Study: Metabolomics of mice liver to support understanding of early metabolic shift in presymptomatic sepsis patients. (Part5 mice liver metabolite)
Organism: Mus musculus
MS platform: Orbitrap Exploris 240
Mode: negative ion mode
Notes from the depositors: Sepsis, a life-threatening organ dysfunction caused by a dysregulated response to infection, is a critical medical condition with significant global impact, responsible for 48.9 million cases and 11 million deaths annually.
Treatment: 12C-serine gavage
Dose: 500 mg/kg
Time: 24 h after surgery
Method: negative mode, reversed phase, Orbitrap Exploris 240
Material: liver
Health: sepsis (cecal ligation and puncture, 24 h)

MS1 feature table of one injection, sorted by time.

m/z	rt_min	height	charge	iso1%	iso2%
686.752	8.66	1.1e5	-	-	-
199.900	8.66	4.6e4	-	-	-
309.857	8.66	4.6e4	-	-	-
204.897	8.66	3.0e4	-	-	-
219.863	8.67	1.5e5	-	-	-
446.906	8.67	5.9e4	-	-	-
548.798	8.67	5.8e4	-	-	-
198.932	8.67	5.0e4	-	-	-
174.926	8.67	5.0e4	-	-	-
302.874	8.67	3.8e4	-	-	-
355.849	8.67	3.7e4	-	-	-
678.797	8.67	3.6e4	-	-	-
288.936	8.67	3.3e4	-	-	-
458.161	8.69	1.2e5	-	-	-
448.132	8.69	1.1e5	-	-	-
598.854	8.69	5.8e4	-	-	-
660.824	8.69	5.7e4	-	-	-
270.971	8.69	4.0e4	-	-	-
390.872	8.69	3.7e4	-	-	-
117.000	8.69	3.3e4	-	-	-
184.890	8.69	3.2e4	-	-	-
539.825	8.69	2.9e4	-	-	-
216.883	8.70	7.5e4	-	-	-
754.739	8.70	4.6e4	-	-	-
221.842	8.70	3.9e4	-	-	-
165.844	8.70	3.8e4	-	-	-
347.841	8.70	3.3e4	-	-	-
535.808	8.70	3.2e4	-	-	-
320.834	8.70	3.2e4	-	-	-
216.871	8.70	3.0e4	-	-	-
235.918	8.70	2.9e4	-	-	-
102.957	8.70	2.9e4	-	-	-
150.876	8.71	1.2e5	-	-	-
440.886	8.71	6.4e4	-	-	-
480.811	8.71	5.0e4	-	-	-
657.750	8.71	4.6e4	-	-	-
669.750	8.71	3.9e4	-	-	-
318.872	8.71	3.6e4	-	-	-
193.997	8.71	3.3e4	-	-	-
672.780	8.71	3.1e4	-	-	-
240.872	8.72	1.3e5	-	-	-
327.831	8.72	4.9e4	-	-	-
544.819	8.72	4.0e4	-	-	-
394.818	8.72	3.9e4	-	-	-
410.812	8.72	3.8e4	-	-	-
530.791	8.72	3.1e4	-	-	-
233.890	8.72	3.0e4	-	-	-
129.976	8.73	1.0e5	-	-	-
462.805	8.73	8.5e4	-	-	-
205.883	8.73	5.5e4	-	-	-
310.857	8.73	5.3e4	-	-	-
690.750	8.73	3.5e4	-	-	-
378.918	8.74	1.0e5	-	-	-
497.850	8.74	5.6e4	-	-	-
619.767	8.74	5.2e4	-	-	-
294.954	8.74	4.9e4	-	-	-
624.755	8.74	4.0e4	-	-	-
149.004	8.74	3.4e4	-	-	-
407.879	8.74	3.3e4	-	-	-
178.904	8.74	3.3e4	-	-	-
464.880	8.74	3.0e4	-	-	-
388.155	8.76	5.2e4	-	-	-
191.932	8.76	5.1e4	-	-	-
94.917	8.76	3.4e4	-	-	-
162.933	8.76	3.1e4	-	-	-
384.161	8.77	1.6e5	-	-	-
171.947	8.77	5.3e4	-	-	-
297.925	8.77	4.5e4	-	-	-
463.889	8.77	3.6e4	-	-	-
265.148	8.78	1.5e5	-	-	-
255.929	8.78	1.4e5	-	-	-
229.937	8.78	1.1e5	-	-	-
647.205	8.78	1.0e5	-	-	-
146.966	8.78	8.9e4	-	-	-
716.204	8.78	8.0e4	-	-	-
542.248	8.78	7.8e4	-	-	-
186.934	8.78	7.3e4	-	-	-
544.204	8.78	7.0e4	-	-	-
442.167	8.78	6.7e4	-	-	-
574.145	8.78	6.4e4	-	-	-
186.114	8.78	5.2e4	-	-	-
582.181	8.78	5.1e4	-	-	-
248.922	8.78	4.9e4	-	-	-
147.939	8.78	4.4e4	-	-	-
703.166	8.80	1.7e5	1	33	34
620.223	8.80	1.5e5	1	42	-
496.283	8.80	1.4e5	-	-	-
110.976	8.80	1.3e5	-	-	-
203.087	8.80	1.2e5	-	-	-
469.264	8.80	1.2e5	1	47	-
692.204	8.80	1.2e5	-	-	-
687.194	8.80	1.1e5	-	-	-
143.952	8.80	1.1e5	-	-	-
157.931	8.80	8.6e4	-	-	-
611.155	8.80	7.9e4	-	-	-
647.132	8.80	7.4e4	-	-	-
185.947	8.80	7.1e4	-	-	-
217.953	8.80	7.1e4	-	-	-
655.166	8.80	5.9e4	-	-	-
530.204	8.80	5.2e4	-	-	-
629.221	8.80	5.1e4	-	-	-
323.169	8.80	4.8e4	-	-	-
187.098	8.80	4.6e4	-	-	-
403.953	8.81	1.7e5	1	26	-
609.251	8.81	1.7e5	-	-	-
527.275	8.81	1.6e5	1	41	-
501.202	8.81	1.6e5	-	-	-
188.942	8.81	1.6e5	-	-	-
203.082	8.81	1.6e5	-	-	-
598.240	8.81	1.6e5	-	-	-
560.183	8.81	1.5e5	-	-	-
118.993	8.81	1.4e5	-	-	-
565.239	8.81	1.4e5	1	48	-
793.136	8.81	1.2e5	1	32	-
494.228	8.81	1.1e5	-	-	-
509.236	8.81	9.8e4	-	-	-
572.147	8.81	9.5e4	-	-	-
557.198	8.81	8.9e4	-	-	-
615.194	8.81	8.3e4	-	-	-
553.211	8.81	7.7e4	-	-	-
738.501	8.81	7.6e4	-	-	-
495.267	8.81	7.6e4	-	-	-
175.942	8.81	6.7e4	-	-	-
737.148	8.81	6.7e4	-	-	-
755.181	8.81	6.4e4	-	-	-
695.137	8.81	6.3e4	-	-	-
501.318	8.81	6.3e4	-	-	-
353.200	8.81	6.1e4	-	-	-
537.251	8.81	5.4e4	-	-	-
293.179	8.81	5.4e4	-	-	-
131.944	8.81	5.2e4	-	-	-
349.903	8.81	5.0e4	-	-	-
344.864	8.81	4.0e4	-	-	-
455.188	8.82	1.4e5	-	-	-
761.198	8.82	1.4e5	-	-	-
715.200	8.82	1.3e5	-	-	-
390.907	8.82	1.1e5	-	-	-
677.239	8.82	9.6e4	-	-	-
683.255	8.82	9.4e4	-	-	-
555.196	8.82	9.1e4	-	-	-
569.306	8.82	7.5e4	-	-	-
669.161	8.82	7.4e4	-	-	-
573.218	8.82	7.3e4	-	-	-
574.225	8.82	6.0e4	-	-	-
649.131	8.82	5.0e4	-	-	-
396.146	8.82	4.4e4	-	-	-
829.185	8.82	4.3e4	-	-	-
152.978	8.82	4.2e4	-	-	-
189.940	8.82	4.0e4	-	-	-
84.991	8.82	3.8e4	-	-	-
147.942	8.82	3.4e4	-	-	-
300.920	8.83	1.0e5	-	-	-
393.249	8.83	8.0e4	-	-	-
444.879	8.83	4.9e4	-	-	-
377.162	8.84	1.5e5	-	-	-
445.149	8.84	1.1e5	-	-	-
308.864	8.84	3.8e4	-	-	-
436.132	8.85	1.6e5	-	-	-
474.781	8.85	3.7e4	-	-	-
127.942	8.85	3.1e4	-	-	-
141.936	8.85	3.0e4	-	-	-
102.933	8.86	6.3e4	-	-	-
204.897	8.86	2.9e4	-	-	-
223.901	8.87	9.4e4	-	-	-
414.852	8.88	3.2e4	-	-	-
690.750	8.88	2.9e4	-	-	-
143.932	8.89	4.0e4	-	-	-
747.692	8.89	3.5e4	-	-	-
417.849	8.89	3.3e4	-	-	-
174.926	8.89	3.0e4	-	-	-
214.926	8.89	3.0e4	-	-	-
219.951	8.90	1.5e5	-	-	-
498.785	8.90	9.2e4	-	-	-
410.812	8.90	5.1e4	-	-	-
132.923	8.90	4.7e4	-	-	-
283.856	8.90	4.5e4	-	-	-
474.193	8.90	3.9e4	-	-	-
114.949	8.90	3.7e4	-	-	-
176.949	8.90	3.7e4	-	-	-
171.879	8.90	3.6e4	-	-	-
611.717	8.90	3.5e4	-	-	-
218.952	8.90	3.2e4	-	-	-
87.925	8.90	3.0e4	-	-	-
489.825	8.91	5.2e4	-	-	-
172.909	8.91	4.3e4	-	-	-
182.902	8.91	3.7e4	-	-	-
324.908	8.91	3.4e4	-	-	-
274.960	8.91	3.3e4	-	-	-
198.932	8.91	3.3e4	-	-	-
320.834	8.91	3.0e4	-	-	-
544.998	8.93	9.9e4	1	44	-
530.024	8.93	7.5e4	-	-	-
600.008	8.93	6.4e4	-	-	-
121.923	8.93	4.8e4	-	-	-
544.819	8.93	4.3e4	-	-	-
309.857	8.93	3.7e4	-	-	-
451.808	8.93	3.6e4	-	-	-
403.850	8.93	3.5e4	-	-	-
457.099	8.94	1.1e5	-	-	-
525.087	8.94	9.7e4	-	-	-
661.062	8.94	6.4e4	-	-	-
327.831	8.94	5.5e4	-	-	-
515.131	8.94	5.4e4	-	-	-
318.798	8.94	4.8e4	-	-	-
289.895	8.94	4.0e4	-	-	-
251.938	8.94	3.9e4	-	-	-
124.891	8.94	3.5e4	-	-	-
483.792	8.94	3.3e4	-	-	-
100.953	8.94	3.2e4	-	-	-
271.874	8.94	3.2e4	-	-	-
396.146	8.95	1.1e5	-	-	-
593.074	8.95	6.2e4	-	-	-
266.896	8.95	4.2e4	-	-	-
233.890	8.95	4.1e4	-	-	-
165.844	8.95	3.6e4	-	-	-
119.033	8.95	3.3e4	-	-	-
539.826	8.95	3.2e4	-	-	-
447.144	8.96	1.3e5	-	-	-
223.901	8.96	1.1e5	-	-	-
278.890	8.96	4.3e4	-	-	-
603.030	8.96	4.1e4	-	-	-
524.775	8.96	4.0e4	-	-	-
221.843	8.96	3.9e4	-	-	-
673.743	8.96	3.8e4	-	-	-
464.803	8.96	3.6e4	-	-	-
525.772	8.96	3.2e4	-	-	-
520.910	8.96	3.1e4	-	-	-
102.934	8.97	7.1e4	-	-	-
171.886	8.97	4.5e4	-	-	-
126.905	8.97	3.1e4	-	-	-
269.877	8.98	4.8e4	-	-	-
617.767	8.98	4.2e4	-	-	-
159.008	8.98	3.8e4	-	-	-
262.858	8.98	3.6e4	-	-	-
219.951	9.00	7.7e4	-	-	-
141.868	9.00	4.3e4	-	-	-
474.192	9.00	3.4e4	-	-	-
173.876	9.00	3.1e4	-	-	-
147.942	9.01	3.9e4	-	-	-
295.882	9.01	3.9e4	-	-	-
187.873	9.01	3.1e4	-	-	-
672.780	9.02	4.0e4	-	-	-
102.934	9.03	6.9e4	-	-	-
238.858	9.03	4.3e4	-	-	-
200.859	9.03	4.2e4	-	-	-
372.901	9.03	3.2e4	-	-	-
418.130	9.05	1.4e5	-	-	-
398.072	9.05	1.2e5	-	-	-
400.069	9.05	9.7e4	-	-	-
421.188	9.05	7.9e4	-	-	-
410.098	9.05	7.4e4	-	-	-
164.836	9.05	6.3e4	-	-	-
199.887	9.05	5.7e4	-	-	-
431.107	9.05	5.4e4	-	-	-
421.078	9.05	5.4e4	-	-	-
492.167	9.05	4.6e4	-	-	-
159.887	9.05	3.8e4	-	-	-
499.130	9.05	3.5e4	-	-	-
438.178	9.06	6.3e4	-	-	-
480.140	9.06	4.9e4	-	-	-
484.135	9.06	4.5e4	-	-	-
463.890	9.06	4.4e4	-	-	-
199.900	9.06	4.4e4	-	-	-
130.984	9.06	3.6e4	-	-	-
89.941	9.06	3.3e4	-	-	-
426.829	9.06	3.2e4	-	-	-
482.138	9.07	1.2e5	-	-	-
383.221	9.07	8.3e4	-	-	-
738.022	9.07	7.4e4	-	-	-
592.092	9.07	6.2e4	-	-	-
434.137	9.07	5.7e4	-	-	-
490.168	9.07	5.5e4	-	-	-
498.105	9.07	5.4e4	-	-	-
593.100	9.07	5.3e4	-	-	-
444.166	9.07	5.1e4	-	-	-
505.245	9.07	4.9e4	-	-	-
476.104	9.07	4.7e4	-	-	-
302.874	9.07	3.7e4	-	-	-
541.824	9.07	3.5e4	-	-	-
514.148	9.08	1.4e5	-	-	-
455.188	9.08	7.0e4	-	-	-
550.125	9.08	6.3e4	-	-	-
417.208	9.08	4.9e4	-	-	-
508.135	9.08	4.4e4	-	-	-
390.872	9.08	3.7e4	-	-	-
508.086	9.08	3.5e4	-	-	-
94.917	9.08	3.5e4	-	-	-
321.872	9.08	3.3e4	-	-	-
398.887	9.08	3.3e4	-	-	-
314.848	9.08	3.0e4	-	-	-
214.880	9.09	3.4e4	-	-	-
535.807	9.09	3.3e4	-	-	-
594.838	9.09	2.9e4	-	-	-
365.884	9.09	2.8e4	-	-	-
458.862	9.10	3.8e4	-	-	-
241.914	9.11	7.8e4	-	-	-
147.947	9.11	5.1e4	-	-	-
183.856	9.11	4.9e4	-	-	-
83.931	9.11	4.9e4	-	-	-
407.879	9.11	4.4e4	-	-	-
576.863	9.11	4.1e4	-	-	-
624.754	9.11	3.8e4	-	-	-
223.901	9.12	1.1e5	-	-	-
522.193	9.12	5.5e4	-	-	-
227.901	9.12	4.4e4	-	-	-
778.712	9.12	2.9e4	-	-	-
443.332	9.13	1.6e5	1	29	-
532.220	9.13	1.1e5	1	29	31
542.249	9.13	1.1e5	-	-	-
624.708	9.13	4.5e4	-	-	-
355.849	9.13	3.1e4	-	-	-
172.894	9.14	5.0e4	-	-	-
75.009	9.14	3.5e4	-	-	-
102.933	9.16	7.7e4	-	-	-
462.878	9.16	6.4e4	-	-	-
635.145	9.16	5.7e4	-	-	-
619.767	9.16	5.4e4	-	-	-
184.890	9.16	5.1e4	-	-	-
224.909	9.16	4.3e4	-	-	-
344.864	9.16	4.0e4	-	-	-
152.978	9.16	3.8e4	-	-	-
394.817	9.16	3.8e4	-	-	-
402.851	9.16	3.4e4	-	-	-
324.908	9.16	3.0e4	-	-	-
557.202	9.17	1.2e5	-	-	-
506.205	9.17	1.0e5	-	-	-
567.157	9.17	6.0e4	-	-	-
416.150	9.17	4.7e4	-	-	-
204.897	9.17	4.0e4	-	-	-
703.133	9.17	3.2e4	-	-	-
348.839	9.17	3.0e4	-	-	-
121.905	9.18	8.4e4	-	-	-
283.856	9.18	5.0e4	-	-	-
406.122	9.18	4.6e4	-	-	-
186.934	9.18	3.5e4	-	-	-
256.921	9.18	3.0e4	-	-	-
573.789	9.19	4.4e4	-	-	-
263.866	9.19	4.1e4	-	-	-
507.876	9.19	3.7e4	-	-	-
173.876	9.19	3.3e4	-	-	-
178.904	9.19	3.3e4	-	-	-
151.884	9.20	7.8e4	-	-	-
339.807	9.20	7.1e4	-	-	-
206.855	9.20	5.9e4	-	-	-
187.889	9.20	3.7e4	-	-	-
517.779	9.20	3.1e4	-	-	-
200.859	9.21	1.4e5	-	-	-
338.874	9.21	1.3e5	-	-	-
515.823	9.21	1.2e5	-	-	-
271.228	9.21	5.0e4	-	-	-
84.991	9.21	4.8e4	-	-	-
550.799	9.21	4.2e4	-	-	-
126.874	9.21	3.8e4	-	-	-
793.690	9.21	3.4e4	-	-	-
89.941	9.21	3.2e4	-	-	-
343.893	9.21	3.1e4	-	-	-
257.920	9.23	4.6e4	-	-	-
188.888	9.23	3.7e4	-	-	-
102.933	9.24	9.7e4	-	-	-
423.075	9.24	7.2e4	-	-	-
402.066	9.24	6.8e4	-	-	-
486.117	9.24	4.3e4	-	-	-
288.937	9.24	4.1e4	-	-	-
191.946	9.24	3.1e4	-	-	-
333.865	9.24	2.9e4	-	-	-
421.079	9.25	1.7e5	-	-	-
373.204	9.25	1.4e5	-	-	-
520.162	9.25	1.2e5	-	-	-
418.129	9.25	1.1e5	-	-	-
480.103	9.25	1.1e5	1	31	-
699.962	9.25	1.1e5	-	-	-
510.133	9.25	8.7e4	-	-	-
564.060	9.25	8.0e4	-	-	-
431.107	9.25	7.7e4	-	-	-
490.132	9.25	7.4e4	-	-	-
660.711	9.25	6.2e4	-	-	-
434.049	9.25	5.9e4	-	-	-
711.992	9.25	5.6e4	-	-	-
660.824	9.25	4.5e4	-	-	-
500.104	9.25	4.3e4	-	-	-
228.897	9.25	3.6e4	-	-	-
654.805	9.25	3.5e4	-	-	-
130.939	9.25	2.9e4	-	-	-
447.093	9.26	6.4e4	-	-	-
470.075	9.26	6.3e4	-	-	-
476.088	9.26	5.2e4	-	-	-
436.046	9.26	4.9e4	-	-	-
452.923	9.26	4.2e4	-	-	-
461.178	9.26	4.0e4	-	-	-
472.071	9.26	3.4e4	-	-	-
141.936	9.26	3.3e4	-	-	-
582.882	9.26	3.2e4	-	-	-
241.914	9.28	8.5e4	-	-	-
183.856	9.28	5.5e4	-	-	-
174.926	9.28	5.0e4	-	-	-
127.942	9.28	5.0e4	-	-	-
147.947	9.28	4.3e4	-	-	-
219.951	9.29	1.5e5	-	-	-
515.823	9.29	1.4e5	-	-	-
498.785	9.29	1.1e5	-	-	-
